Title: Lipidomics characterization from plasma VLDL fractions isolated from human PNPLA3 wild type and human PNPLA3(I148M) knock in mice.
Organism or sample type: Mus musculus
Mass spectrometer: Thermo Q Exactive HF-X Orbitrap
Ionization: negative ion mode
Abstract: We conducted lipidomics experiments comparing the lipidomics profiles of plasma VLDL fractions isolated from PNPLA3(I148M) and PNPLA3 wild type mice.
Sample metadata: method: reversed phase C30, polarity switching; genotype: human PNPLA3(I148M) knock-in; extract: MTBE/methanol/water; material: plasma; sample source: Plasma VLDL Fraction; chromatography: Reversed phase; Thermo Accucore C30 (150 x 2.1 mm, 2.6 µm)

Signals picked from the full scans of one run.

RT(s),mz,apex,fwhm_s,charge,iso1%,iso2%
401,838.9478,8.1e4,5,-,-,-
401,376.0681,7.6e4,17,-,-,-
401,508.8699,5.3e4,11,-,-,-
402,668.8423,1.0e5,85,-,-,-
402,243.0605,7.3e4,19,-,-,-
402,247.7944,6.7e4,9,-,-,-
402,244.1140,6.5e4,16,-,-,-
402,626.8556,6.3e4,9,-,-,-
403,249.9638,8.6e4,9,-,-,-
403,494.8530,7.3e4,66,-,-,-
404,494.8720,5.0e4,7,-,-,-
404,393.9434,5.0e4,6,-,-,-
405,554.8741,1.7e5,74,-,-,-
405,224.9957,1.2e5,11,-,-,-
405,508.8936,8.7e4,8,-,-,-
406,552.9427,1.4e5,56,-,-,-
406,384.9488,6.0e4,10,-,-,-
406,239.9028,4.9e4,9,-,-,-
406,670.8389,8.3e4,29,-,-,-
407,248.9370,1.2e5,6,-,-,-
407,353.9550,7.9e4,12,-,-,-
407,212.9106,6.7e4,20,-,-,-
408,536.9295,1.9e5,74,-,-,-
408,540.8581,1.5e5,87,-,-,-
408,642.8076,1.3e5,41,-,-,-
408,621.8677,8.1e4,27,-,-,-
408,598.9225,8.0e4,54,-,-,-
408,607.8526,6.8e4,24,-,-,-
409,251.0917,1.3e5,38,-,-,-
409,230.0414,6.1e4,15,-,-,-
409,576.8123,4.8e4,7,-,-,-
410,224.9913,1.2e5,14,-,-,-
410,458.8948,1.2e5,65,-,-,-
410,359.1084,8.0e4,34,-,-,-
411,304.9145,5.1e4,8,-,-,-
411,346.8627,4.9e4,6,-,-,-
412,482.9579,1.7e5,78,-,-,-
412,692.7816,6.0e4,14,-,-,-
412,538.8388,4.8e4,7,-,-,-
413,550.8803,1.7e5,124,-,-,-
413,550.9454,1.6e5,65,-,-,-
413,208.0725,8.3e4,111,-,-,-
413,644.8049,8.0e4,17,-,-,-
413,585.9097,7.2e4,65,-,-,-
413,243.0606,6.1e4,14,-,-,-
414,267.0680,6.8e4,23,-,-,-
414,253.1446,5.7e4,4,-,-,-
414,794.6342,5.5e4,10,-,-,-
415,250.9806,9.4e4,30,-,-,-
415,248.8312,8.9e4,15,-,-,-
416,586.8381,1.1e5,98,-,-,-
416,505.9040,5.8e4,11,-,-,-
417,542.8537,1.0e5,11,-,-,-
417,587.9070,8.3e4,12,-,-,-
417,249.9638,8.1e4,12,-,-,-
417,655.8296,5.0e4,11,-,-,-
418,588.8355,1.0e5,103,-,-,-
418,301.5244,5.8e4,14,-,-,-
419,576.8823,1.1e5,10,-,-,-
419,556.8713,9.7e4,5,-,-,-
419,492.8563,9.2e4,78,-,-,-
419,574.8193,6.9e4,16,-,-,-
419,378.9325,6.0e4,19,-,-,-
419,346.8846,5.8e4,11,-,-,-
420,201.0989,7.8e4,23,-,-,-
420,262.9898,6.3e4,14,-,-,-
421,590.8984,1.2e5,11,-,-,-
421,666.8451,9.1e4,84,-,-,-
421,249.9636,8.3e4,8,-,-,-
421,247.7947,7.8e4,43,-,-,-
421,517.9219,5.2e4,8,-,-,-
421,532.9320,5.1e4,10,-,-,-
421,500.9067,1.4e5,42,-,-,-
421,248.7298,1.3e5,20,-,-,-
421,727.6490,7.5e4,15,-,-,-
421,343.1244,6.3e4,9,-,-,-
421,763.6055,5.7e4,11,-,-,-
422,540.9241,1.1e5,64,-,-,-
422,626.8566,5.6e4,9,-,-,-
423,484.9551,1.3e5,87,-,-,-
423,504.8779,8.1e4,36,-,-,-
424,249.1181,9.9e4,83,-,-,-
424,249.0098,9.7e4,7,-,-,-
426,466.9451,1.1e5,65,-,-,-
426,632.8834,9.8e4,71,-,-,-
427,460.8923,8.1e4,20,-,-,-
428,210.8839,1.8e5,5,-,-,-
428,236.9300,1.6e5,19,-,-,-
428,250.9806,9.6e4,9,-,-,-
428,285.9095,7.9e4,21,-,-,-
429,536.8643,1.6e5,51,-,-,-
429,229.0082,5.2e4,4,-,-,-
429,384.9486,6.7e4,28,-,-,-
430,534.9318,1.1e5,45,-,-,-
430,794.6336,8.2e4,21,-,-,-
430,587.9067,7.5e4,44,-,-,-
430,530.9344,6.4e4,12,-,-,-
430,692.7815,5.2e4,17,-,-,-
431,248.9371,1.6e5,15,-,-,-
431,486.9524,8.7e4,76,-,-,-
432,376.0681,5.9e4,37,-,-,-
433,230.9560,7.0e4,10,-,-,-
433,299.0980,6.9e4,18,-,-,-
433,467.9479,5.6e4,10,-,-,-
434,262.9895,8.9e4,5,-,-,-
434,490.8589,8.5e4,13,-,-,-
434,355.0873,4.7e4,5,-,-,-
434,237.0757,4.6e4,12,-,-,-
435,582.9095,1.4e5,69,-,-,-
435,743.5962,1.0e5,63,-,-,-
435,359.1084,6.7e4,17,-,-,-
435,399.9600,5.5e4,12,-,-,-
435,503.9075,5.0e4,6,-,-,-
435,239.0671,4.9e4,6,-,-,-
435,605.8548,4.8e4,14,-,-,-
436,624.8592,1.7e5,65,-,-,-
436,249.0099,1.3e5,6,-,-,-
436,554.9392,9.8e4,26,-,-,-
436,396.8918,8.3e4,25,-,-,-
436,655.8298,6.0e4,12,-,-,-
436,636.8153,4.9e4,7,-,-,-
437,762.6025,1.2e5,53,1,53,-
437,522.9103,9.0e4,59,-,-,-
437,737.5817,9.0e4,49,-,-,-
437,372.1276,6.1e4,6,-,-,-
437,626.8556,6.0e4,6,-,-,-
437,569.8693,5.4e4,6,-,-,-
438,589.9035,5.5e4,27,-,-,-
438,460.8925,8.9e4,8,-,-,-
438,353.9549,8.2e4,40,-,-,-
438,727.6496,8.2e4,13,-,-,-
438,301.5247,6.7e4,7,-,-,-
438,590.8324,4.9e4,11,-,-,-
439,638.8132,1.4e5,71,-,-,-
439,249.9639,8.6e4,19,-,-,-
439,828.6246,6.6e4,8,-,-,-
439,362.9417,6.4e4,12,-,-,-
440,372.1141,7.8e4,51,-,-,-
440,621.8680,7.8e4,28,-,-,-
441,735.5830,1.8e5,35,1,67,-
441,610.8431,1.3e5,32,-,-,-
441,346.9974,7.9e4,32,-,-,-
441,262.9898,7.9e4,12,-,-,-
441,644.8049,6.9e4,31,-,-,-
441,470.9129,6.9e4,14,-,-,-
441,343.1242,6.1e4,10,-,-,-
441,367.1350,5.9e4,9,-,-,-
442,616.8703,1.1e5,36,-,-,-
442,201.0989,7.1e4,11,-,-,-
442,600.9197,6.8e4,29,-,-,-
443,548.8828,7.9e4,32,-,-,-
443,294.9541,7.3e4,42,-,-,-
443,244.1139,7.1e4,22,-,-,-
443,245.9890,6.7e4,11,-,-,-
444,212.9107,1.6e5,5,-,-,-
444,514.9216,1.1e5,82,-,-,-
444,243.0605,7.6e4,40,-,-,-
444,572.8226,5.2e4,8,-,-,-
445,249.0097,1.2e5,5,-,-,-
445,650.8320,6.7e4,14,-,-,-
445,230.0415,5.9e4,12,-,-,-
445,231.0486,5.4e4,36,-,-,-
445,793.6301,1.4e5,55,-,-,-
445,660.8179,5.5e4,14,-,-,-
446,636.8779,9.3e4,34,-,-,-
446,623.8656,7.1e4,13,-,-,-
446,505.9041,4.6e4,11,-,-,-
447,840.9471,4.5e4,4,-,-,-
448,688.7873,8.7e4,96,-,-,-
449,253.1448,7.1e4,25,-,-,-
449,369.1029,4.7e4,10,-,-,-
450,250.9805,8.9e4,21,-,-,-
450,346.8607,5.9e4,9,-,-,-
450,239.9029,5.3e4,5,-,-,-
451,634.8810,1.2e5,90,-,-,-
452,532.9316,6.7e4,23,-,-,-
453,490.8589,7.0e4,11,-,-,-
454,480.9606,7.6e4,9,-,-,-
454,582.8828,6.6e4,7,-,-,-
454,280.0898,5.4e4,5,-,-,-
455,299.0979,6.6e4,7,-,-,-
455,396.8919,6.1e4,11,-,-,-
456,794.6334,7.9e4,6,-,-,-
456,460.8921,6.3e4,22,-,-,-
456,574.8182,5.4e4,19,-,-,-
457,458.8949,9.4e4,31,-,-,-
457,571.8938,4.9e4,8,-,-,-
458,224.9897,1.4e5,27,-,-,-
459,670.8388,1.1e5,35,-,-,-
459,201.0989,8.6e4,22,-,-,-
459,250.9806,7.4e4,8,-,-,-
459,219.0984,7.1e4,69,-,-,-
460,602.8538,1.3e5,32,-,-,-
460,548.9486,8.3e4,34,-,-,-
460,763.6065,7.2e4,7,-,-,-
460,357.9047,6.9e4,21,-,-,-
460,472.9360,6.6e4,11,-,-,-
461,249.0100,1.2e5,11,-,-,-
461,242.1765,9.1e4,100,-,-,-
461,584.8411,8.5e4,82,-,-,-
461,212.8819,1.4e5,7,-,-,-
461,621.8681,6.9e4,13,-,-,-
461,504.8764,6.7e4,7,-,-,-
461,598.9224,6.3e4,33,-,-,-
462,372.1276,5.9e4,9,-,-,-
463,727.6495,7.2e4,13,-,-,-
464,219.0984,5.6e4,5,-,-,-
464,443.1510,4.9e4,9,-,-,-
466,424.8886,1.2e5,18,-,-,-
466,688.9588,6.8e4,8,-,-,-
466,572.8225,6.2e4,11,-,-,-
467,362.8762,7.8e4,14,-,-,-
467,371.8762,6.8e4,11,-,-,-
467,508.8694,6.7e4,10,-,-,-
467,576.8836,5.7e4,17,-,-,-
467,756.9453,5.6e4,5,-,-,-
469,249.1206,7.8e4,8,-,-,-
469,384.9485,5.6e4,12,-,-,-
469,660.8184,5.4e4,8,-,-,-
469,414.1251,5.1e4,9,-,-,-
469,231.0482,5.0e4,5,-,-,-
469,600.9196,4.9e4,5,-,-,-
469,248.8288,1.0e5,20,-,-,-
469,225.9082,6.6e4,6,-,-,-
470,838.9493,6.9e4,30,-,-,-
470,239.0672,4.7e4,7,-,-,-
472,212.9649,6.7e4,11,-,-,-
472,230.0415,6.4e4,29,-,-,-
472,378.9326,5.0e4,11,-,-,-
473,376.0679,5.4e4,32,-,-,-
474,359.1083,8.4e4,36,-,-,-
474,294.9540,8.0e4,23,-,-,-
475,492.8561,7.8e4,20,-,-,-
476,582.8830,7.7e4,8,-,-,-
476,621.8673,7.4e4,22,-,-,-
476,486.9523,7.4e4,19,-,-,-
476,522.9099,6.1e4,13,-,-,-
476,301.5254,5.5e4,9,-,-,-
477,249.1171,9.1e4,25,-,-,-
477,584.8410,6.6e4,15,-,-,-
477,506.8723,6.3e4,9,-,-,-
477,367.1350,6.1e4,23,-,-,-
477,508.8939,6.1e4,6,-,-,-
478,224.9921,1.2e5,30,-,-,-
478,542.8541,6.9e4,7,-,-,-
478,600.9191,5.4e4,4,-,-,-
478,208.0494,5.3e4,14,-,-,-
479,756.9454,4.9e4,8,-,-,-
480,844.9494,6.4e4,11,-,-,-
482,362.9417,7.8e4,29,-,-,-
482,299.0979,7.3e4,17,-,-,-
482,393.9434,6.7e4,12,-,-,-
483,384.9485,6.7e4,19,-,-,-
483,688.9577,5.5e4,13,-,-,-
484,325.1845,6.5e4,13,-,-,-
484,231.0484,5.4e4,12,-,-,-
484,224.9876,1.1e5,9,-,-,-
484,414.1249,5.8e4,5,-,-,-
485,644.8043,6.2e4,12,-,-,-
486,248.9323,1.0e5,19,-,-,-
486,243.0605,7.0e4,58,-,-,-
487,219.0984,5.9e4,22,-,-,-
487,556.8726,5.9e4,12,-,-,-
488,208.0726,9.4e4,57,-,-,-
488,285.9093,5.7e4,9,-,-,-
489,409.3116,1.7e5,7,-,-,-
490,542.8543,5.7e4,7,-,-,-
490,506.8721,5.7e4,10,-,-,-
491,236.9297,1.2e5,17,-,-,-
491,424.8888,9.0e4,15,-,-,-
491,256.9555,7.2e4,32,-,-,-
491,773.6431,5.9e4,7,-,-,-
491,480.9614,5.3e4,8,-,-,-
492,253.1450,6.5e4,13,-,-,-
492,492.8562,6.3e4,13,-,-,-
492,237.0757,5.9e4,8,-,-,-
493,224.9876,1.1e5,5,-,-,-
493,372.1138,9.1e4,14,-,-,-
493,201.0988,8.6e4,18,-,-,-
494,576.8829,6.1e4,10,-,-,-
495,247.7945,7.5e4,42,-,-,-
496,304.9145,6.5e4,12,-,-,-
496,690.7845,6.1e4,11,-,-,-
497,244.1139,8.0e4,41,-,-,-
498,572.8218,4.9e4,11,-,-,-
499,472.9359,8.9e4,35,-,-,-
499,249.1202,8.7e4,24,-,-,-
499,668.8420,5.7e4,19,-,-,-
500,311.1692,8.4e4,67,-,-,-
500,773.6436,8.2e4,10,-,-,-
500,486.9525,5.4e4,9,-,-,-
501,378.9189,1.7e5,52,-,-,-
501,249.9635,7.5e4,14,-,-,-
501,514.9218,7.2e4,25,-,-,-
501,582.8826,6.5e4,28,-,-,-
502,237.0757,6.3e4,4,-,-,-
503,590.8975,7.1e4,12,-,-,-
503,443.1515,6.2e4,19,-,-,-
503,300.0818,5.8e4,12,-,-,-
504,267.0679,6.8e4,66,-,-,-
504,299.0981,6.5e4,19,-,-,-
504,219.0984,5.6e4,5,-,-,-
504,522.9107,5.4e4,6,-,-,-
504,507.2081,5.2e4,10,-,-,-
505,262.9896,9.3e4,141,-,-,-
506,357.0645,7.8e4,16,-,-,-
506,346.9974,7.3e4,38,-,-,-
506,201.0989,6.4e4,13,-,-,-
506,253.1449,6.2e4,9,-,-,-
507,331.9732,1.5e5,12,-,-,-
507,514.8938,1.1e5,19,-,-,-
507,353.9548,1.0e5,24,-,-,-
507,304.9144,6.5e4,23,-,-,-
507,224.9875,1.1e5,10,-,-,-
507,396.8916,8.5e4,47,-,-,-
507,294.9540,8.0e4,18,-,-,-
507,838.9485,6.8e4,33,-,-,-
507,239.0672,6.0e4,6,-,-,-
508,244.1141,7.2e4,10,-,-,-
508,384.9484,6.1e4,19,-,-,-
508,367.1348,5.0e4,7,-,-,-
509,466.9447,8.3e4,40,-,-,-
509,415.9250,7.1e4,11,-,-,-
510,540.9238,8.4e4,27,-,-,-
510,602.8534,7.8e4,26,-,-,-
510,460.8918,5.3e4,6,-,-,-
511,357.1162,6.9e4,6,-,-,-
511,844.9488,6.2e4,18,-,-,-
511,301.5234,5.7e4,13,-,-,-
512,249.9639,8.1e4,13,-,-,-
513,756.9450,6.0e4,4,-,-,-
514,249.0100,1.5e5,20,-,-,-
515,348.8597,1.8e5,12,-,-,-
515,236.9296,1.3e5,12,-,-,-
515,224.9908,1.2e5,10,-,-,-
515,250.1605,1.1e5,181,-,-,-
516,250.9807,1.4e5,13,-,-,-
517,245.9890,8.2e4,11,-,-,-
519,576.8828,6.8e4,13,-,-,-
519,355.0876,4.5e4,7,-,-,-
521,339.9046,1.5e5,44,-,-,-
521,224.9878,1.3e5,7,-,-,-
521,424.8885,1.2e5,24,-,-,-
521,247.7945,9.0e4,98,-,-,-
521,230.0415,7.3e4,53,-,-,-
521,212.9649,6.1e4,37,-,-,-
521,554.9395,5.5e4,18,-,-,-
522,248.8301,9.7e4,55,-,-,-
522,369.8787,8.4e4,13,-,-,-
522,552.9426,8.2e4,69,-,-,-
522,235.9193,7.8e4,12,-,-,-
523,590.8978,8.4e4,14,-,-,-
523,346.8846,7.7e4,12,-,-,-
523,239.0671,6.7e4,4,-,-,-
524,362.9419,6.8e4,13,-,-,-
524,610.8422,6.8e4,10,-,-,-
524,378.9321,5.6e4,12,-,-,-
524,353.9546,5.5e4,9,-,-,-
525,534.9315,8.4e4,37,-,-,-
525,237.0757,5.7e4,25,-,-,-
526,249.9639,8.8e4,5,-,-,-
526,249.2143,7.9e4,12,-,-,-
527,343.1240,6.9e4,12,-,-,-
527,294.9538,6.2e4,16,-,-,-
527,384.9487,6.1e4,8,-,-,-
527,299.0980,5.3e4,7,-,-,-
528,735.5827,7.2e4,8,-,-,-
528,634.8819,6.9e4,9,-,-,-
530,224.9876,1.4e5,24,-,-,-
530,642.8077,7.6e4,34,-,-,-
531,369.1034,6.7e4,9,-,-,-
531,236.9298,1.2e5,9,-,-,-
532,466.9449,7.6e4,12,-,-,-
535,325.1844,8.2e4,45,-,-,-
535,458.8951,7.2e4,7,-,-,-
535,231.0485,4.7e4,8,-,-,-
538,249.1184,1.0e5,30,-,-,-
540,256.9554,8.6e4,15,-,-,-
541,210.8838,1.5e5,7,-,-,-
541,346.8609,6.6e4,9,-,-,-
541,456.8982,6.5e4,18,-,-,-
542,224.9913,1.2e5,16,-,-,-
542,582.9092,9.8e4,19,-,-,-
542,634.8811,4.9e4,7,-,-,-
543,747.6178,9.2e4,33,-,-,-
543,311.1691,8.0e4,30,-,-,-
543,838.9482,6.6e4,11,-,-,-
543,540.9241,5.6e4,17,-,-,-
544,359.1082,7.3e4,62,-,-,-
544,349.8741,6.4e4,11,-,-,-
544,610.8426,6.0e4,9,-,-,-
545,492.8562,6.7e4,18,-,-,-
546,582.8818,6.6e4,4,-,-,-
546,735.5829,6.6e4,9,-,-,-
546,248.9370,1.7e5,11,-,-,-
546,424.8885,7.7e4,16,-,-,-
546,236.9294,6.5e4,9,-,-,-
546,590.8981,6.1e4,16,-,-,-
547,396.8917,5.4e4,14,-,-,-
547,330.1120,5.3e4,6,-,-,-
